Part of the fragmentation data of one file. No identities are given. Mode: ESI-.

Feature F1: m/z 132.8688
strong (>30%): 132.8696

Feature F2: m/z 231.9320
strong (>30%): 217.8641

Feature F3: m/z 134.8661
strong (>30%): 134.8653 125.8744 132.8695

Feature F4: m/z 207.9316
strong (>30%): 180.9765 162.9832 145.9341

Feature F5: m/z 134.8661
strong (>30%): 134.8640

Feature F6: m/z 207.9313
strong (>30%): 190.9280

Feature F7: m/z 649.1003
strong (>30%): 305.0668
medium (5-30%): 219.0654 125.0242 165.0196 167.0346 137.0255 179.0345 635.0958 611.1388 221.0459 139.0406 203.0350 358.9849 164.0118 341.0419 177.0554 261.0773 161.0247
weak (<5%): 175.0410 526.0192 497.0642 191.0687

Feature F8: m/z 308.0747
strong (>30%): 305.0671
medium (5-30%): 219.0673 125.0245 137.0254 167.0354 165.0196 179.0358 221.0453 203.0355 164.0121 139.0405
weak (<5%): 161.0242 261.0779 177.0566 204.0424 175.0404

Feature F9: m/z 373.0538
strong (>30%): 305.0671
medium (5-30%): 219.0673 125.0245 137.0254 167.0354 165.0196 179.0358 221.0453 358.9882 203.0355 164.0121 139.0405
weak (<5%): 161.0242 261.0779 177.0566 204.0424 341.0450 175.0404

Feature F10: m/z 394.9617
strong (>30%): 305.0671
medium (5-30%): 219.0673 125.0245 137.0254 167.0354 165.0196 179.0358 221.0453 358.9882 164.0121 139.0405
weak (<5%): 161.0242 177.0566 341.0450 175.0404 261.0779 204.0424

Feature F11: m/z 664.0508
strong (>30%): 305.0666
medium (5-30%): 219.0659 125.0244 137.0246 167.0350 165.0187 179.0351 664.0502 611.1396 635.0986 221.0463 139.0404 358.9856 164.0117
weak (<5%): 261.0776 204.0442 177.0564 161.0242 175.0389 526.0230 177.0195 341.0451

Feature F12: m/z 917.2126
strong (>30%): 305.0671
medium (5-30%): 179.0364 165.0195 125.0247 219.0678 137.0248 664.0527 167.0348 635.0975 611.1466 221.0457 358.9890 175.0404 139.0413 203.0365 177.0555 526.0234 164.0119 341.0434
weak (<5%): 161.0259 261.0781 204.0409

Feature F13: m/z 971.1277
strong (>30%): 305.0666
medium (5-30%): 219.0659 125.0244 137.0246 167.0350 165.0187 179.0351 664.0502 611.1396 635.0986 221.0463 139.0404 358.9856 164.0117
weak (<5%): 261.0776 204.0442 177.0564 161.0242 175.0389 526.0230 177.0195 341.0451

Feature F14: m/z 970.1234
strong (>30%): 305.0666
medium (5-30%): 219.0667 125.0241 165.0192 179.0350 137.0246 167.0341 664.0505 611.1396 635.0994 139.0390 221.0463 261.0754 164.0112 358.9853 177.0551 204.0433 341.0429
weak (<5%): 526.0189 497.0615 175.0391 158.0389

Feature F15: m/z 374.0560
strong (>30%): 125.0246 219.0668 137.0244 167.0347 358.9857 139.0408 203.0356 164.0115
medium (5-30%): 175.0400 204.0421 341.0434 159.0454 177.0553 307.0740 191.0711 124.0176 166.0226 173.0598 201.0577 149.0601 343.0362 123.0073

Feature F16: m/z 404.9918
strong (>30%): 305.0670
medium (5-30%): 125.0243 219.0663 179.0350 167.0347 165.0188 137.0253 221.0453 203.0362 139.0403 358.9848 261.0753 175.0396
weak (<5%): 164.0121 177.0558 161.0250

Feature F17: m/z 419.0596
strong (>30%): 305.0665
medium (5-30%): 219.0663 125.0248 165.0190 179.0357 137.0247 167.0352 221.0462 203.0346 261.0762 139.0399
weak (<5%): 164.0114 358.9864 177.0559 175.0401

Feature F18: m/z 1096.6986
strong (>30%): 305.0666
medium (5-30%): 611.1404 219.0657 179.0350 125.0246 165.0198 137.0246 167.0348 664.0502 221.0460
weak (<5%): 175.0408 635.0969 203.0350 139.0402 261.0768 164.0113

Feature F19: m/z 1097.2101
strong (>30%): 305.0666
medium (5-30%): 611.1404 219.0657 179.0350 125.0246 165.0198 137.0246 167.0348 664.0502 221.0460
weak (<5%): 175.0408 635.0969 203.0350 139.0402 261.0768 164.0113

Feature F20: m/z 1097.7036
strong (>30%): 305.0667
medium (5-30%): 611.1396 219.0671 125.0247 179.0353 165.0193 664.0514 137.0246 167.0353 221.0463
weak (<5%): 635.0962 203.0343 261.0772 175.0384 139.0410 164.0127

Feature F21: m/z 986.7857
strong (>30%): 232.9877 394.8895 258.9134 672.8613 146.9375 326.9035
medium (5-30%): 154.9484 306.9191 242.9464

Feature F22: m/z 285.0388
strong (>30%): 219.0657 179.0350 125.0246 165.0198 137.0246 167.0348 221.0460 203.0350 139.0402
medium (5-30%): 164.0113 261.0768 177.0556 175.0408 204.0421 161.0239 177.0195 191.0700 159.0451 151.0389 201.0557 243.0641 149.0591

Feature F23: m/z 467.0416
strong (>30%): 305.0666
medium (5-30%): 219.0657 179.0350 125.0246 165.0198 137.0246 167.0348 221.0460
weak (<5%): 175.0408 203.0350 139.0402 164.0113 261.0768

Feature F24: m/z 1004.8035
strong (>30%): 604.8698 400.9088 190.9299 250.9649 232.9877 402.8999 394.8895 162.9841 258.9134 672.8613 145.9316 146.9375 196.9396 197.9423 326.9035 470.8849 170.9423
medium (5-30%): 199.9376 154.9484 306.9191 242.9464

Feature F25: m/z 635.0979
strong (>30%): 305.0666
medium (5-30%): 611.1404 219.0657 179.0350 125.0246 165.0198 137.0246 167.0348 221.0460
weak (<5%): 175.0408 635.0969 203.0350 139.0402 261.0768 164.0113

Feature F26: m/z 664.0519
strong (>30%): 305.0667
medium (5-30%): 611.1396 219.0671 125.0247 179.0353 165.0193 664.0514 137.0246 167.0353 221.0463
weak (<5%): 635.0962 203.0343 261.0772 175.0384 139.0410 164.0127

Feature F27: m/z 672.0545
strong (>30%): 305.0667
medium (5-30%): 611.1396 219.0671 125.0247 179.0353 165.0193 664.0514 137.0246 167.0353 221.0463
weak (<5%): 635.0962 203.0343 261.0772 175.0384 139.0410 164.0127

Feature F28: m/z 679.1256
strong (>30%): 305.0667
medium (5-30%): 611.1396 219.0671 125.0247 179.0353 165.0193 664.0514 137.0246 167.0353 221.0463
weak (<5%): 635.0962 203.0343 261.0772 175.0384 139.0410 164.0127

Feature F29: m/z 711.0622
strong (>30%): 305.0666
medium (5-30%): 611.1404 219.0657 179.0350 125.0246 165.0198 137.0246 167.0348 664.0502 221.0460
weak (<5%): 175.0408 635.0969 203.0350 139.0402 261.0768 164.0113

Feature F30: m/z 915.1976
strong (>30%): 305.0667
medium (5-30%): 611.1396 219.0671 125.0247 179.0353 165.0193 664.0514 137.0246 167.0353 221.0463
weak (<5%): 635.0962 203.0343 261.0772 175.0384 139.0410 164.0127

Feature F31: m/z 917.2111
strong (>30%): 305.0667
medium (5-30%): 611.1396 219.0671 125.0247 179.0353 165.0193 664.0514 137.0246 167.0353 221.0463
weak (<5%): 177.0204 635.0962 203.0343 261.0772 175.0384 139.0410 164.0127

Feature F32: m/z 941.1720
strong (>30%): 305.0667
medium (5-30%): 611.1396 219.0671 125.0247 179.0353 165.0193 664.0514 137.0246 167.0353 221.0463
weak (<5%): 635.0962 203.0343 261.0772 175.0384 139.0410 164.0127

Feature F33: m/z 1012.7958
strong (>30%): 248.9604
medium (5-30%): 384.9360 180.9734 452.9227 112.9861 520.9088 206.9727 588.9004 198.9374 249.9651
weak (<5%): 334.9110 724.8724

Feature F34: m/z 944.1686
strong (>30%): 305.0666
medium (5-30%): 611.1404 219.0657 179.0350 125.0246 165.0198 137.0246 167.0348 664.0502 221.0460
weak (<5%): 175.0408 635.0969 203.0350 139.0402 261.0768 164.0113

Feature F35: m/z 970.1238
strong (>30%): 305.0666
medium (5-30%): 611.1404 219.0657 179.0350 125.0246 165.0198 137.0246 167.0348 664.0502 221.0460
weak (<5%): 175.0408 635.0969 203.0350 139.0402 261.0768 164.0113

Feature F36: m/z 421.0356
strong (>30%): 305.0672
medium (5-30%): 125.0257 165.0198 137.0249 179.0359 219.0677 167.0347 358.9861 139.0401 221.0454 164.0134 261.0767 203.0397
weak (<5%): 161.0253 175.0402 341.0452 177.0553 204.0437 177.0191

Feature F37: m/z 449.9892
strong (>30%): 305.0672
medium (5-30%): 125.0257 165.0198 137.0249 179.0359 219.0677 167.0347 203.0397 358.9861 221.0454 139.0401 261.0767 164.0134 177.0553
weak (<5%): 161.0253 175.0402 341.0452 177.0191

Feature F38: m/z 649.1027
strong (>30%): 305.0669
medium (5-30%): 125.0246 219.0662 137.0251 179.0355 165.0193 167.0357 611.1391 635.1005 221.0461 203.0354 139.0414 358.9850
weak (<5%): 164.0123 261.0760 161.0260 177.0554 526.0195 175.0409

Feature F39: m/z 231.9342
strong (>30%): 190.9274

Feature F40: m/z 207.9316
strong (>30%): 190.9227

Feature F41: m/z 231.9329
strong (>30%): 190.9287 134.8662

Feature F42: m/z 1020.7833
strong (>30%): 400.9088 190.9299 232.9877 394.8895 258.9134 672.8613 145.9316 146.9375 326.9035
medium (5-30%): 154.9484 306.9191 242.9464

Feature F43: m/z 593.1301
strong (>30%): 190.9296

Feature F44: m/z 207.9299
strong (>30%): 190.9301

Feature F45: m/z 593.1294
strong (>30%): 190.9291

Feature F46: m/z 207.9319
strong (>30%): 190.9310

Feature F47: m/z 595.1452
strong (>30%): 305.0711 125.0247

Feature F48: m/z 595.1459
strong (>30%): 190.9336

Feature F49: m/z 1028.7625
strong (>30%): 384.9360 180.9734 112.9861 520.9088
medium (5-30%): 206.9727 588.9004 198.9374 249.9651 334.9110 235.9265 604.8698 536.8831 400.9088 792.8591 385.9392 332.9206 860.8456 190.9299 232.9877 468.8958
weak (<5%): 402.8999 394.8895

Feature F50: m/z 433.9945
strong (>30%): 289.0720
medium (5-30%): 245.0823 203.0716 187.0403 205.0513 159.0455 342.9923 151.0402 137.0249 161.0610
weak (<5%): 179.0353 123.0458 221.0818 149.0249 325.0499 175.0767 165.0196 125.0247

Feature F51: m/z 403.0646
strong (>30%): 289.0722
medium (5-30%): 245.0822 203.0712 205.0509 187.0394
weak (<5%): 159.0453 164.0110 161.0605 137.0251 179.0351

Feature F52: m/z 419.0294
strong (>30%): 289.0722
medium (5-30%): 245.0821 203.0712 187.0406 205.0516
weak (<5%): 159.0455 164.0116 137.0248 179.0343 151.0410 342.9914 161.0613

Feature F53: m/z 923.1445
strong (>30%): 289.0717
medium (5-30%): 245.0822 203.0714 579.1503 632.0609 205.0505 187.0403 159.0457
weak (<5%): 137.0247 179.0343 161.0615 164.0116 603.1088 342.9915 151.0401 175.0405 123.0455

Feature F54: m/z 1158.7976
strong (>30%): 289.0718
medium (5-30%): 245.0820 579.1508 203.0715 632.0633 187.0406 205.0508 159.0452
weak (<5%): 164.0122 137.0248 289.1200 179.0348 161.0608

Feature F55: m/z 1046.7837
strong (>30%): 206.9727 198.9374 334.9110
medium (5-30%): 235.9265 604.8698 400.9088 792.8591 385.9392 332.9206 190.9299 250.9649 232.9877 468.8958 402.8999 394.8895 162.9841 258.9134 672.8613 145.9316 146.9375 196.9396 197.9423

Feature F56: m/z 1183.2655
strong (>30%): 289.0722
medium (5-30%): 245.0822 203.0712 579.1497 205.0509 632.0619 187.0394
weak (<5%): 159.0453 164.0110 179.0351 161.0605 137.0251 603.1093 289.1201

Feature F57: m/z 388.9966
strong (>30%): 289.0722
medium (5-30%): 245.0822 203.0712 205.0509 187.0394
weak (<5%): 159.0453 164.0110 161.0605 137.0251 179.0351

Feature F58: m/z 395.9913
strong (>30%): 289.0722
medium (5-30%): 245.0822 203.0712 205.0509 187.0394
weak (<5%): 164.0110 179.0351 137.0251 161.0605 159.0453

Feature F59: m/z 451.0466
strong (>30%): 289.0722
medium (5-30%): 245.0822 203.0712 205.0509 187.0394
weak (<5%): 159.0453 137.0251 179.0351

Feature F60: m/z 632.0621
strong (>30%): 289.0722
medium (5-30%): 245.0822 203.0712 579.1497 205.0509 632.0619 187.0394
weak (<5%): 159.0453 164.0110 179.0351 161.0605 137.0251 603.1093 289.1201

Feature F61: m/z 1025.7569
strong (>30%): 289.0716
medium (5-30%): 245.0818 579.1503 203.0708 205.0503
weak (<5%): 632.0624 159.0456 179.0352

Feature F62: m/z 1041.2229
strong (>30%): 289.0716
medium (5-30%): 245.0818 579.1503 203.0708 205.0503
weak (<5%): 632.0624 159.0456 289.1201 179.0352

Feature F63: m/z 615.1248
strong (>30%): 289.0716
medium (5-30%): 245.0818 579.1503 203.0708 205.0503
weak (<5%): 159.0456 289.1201
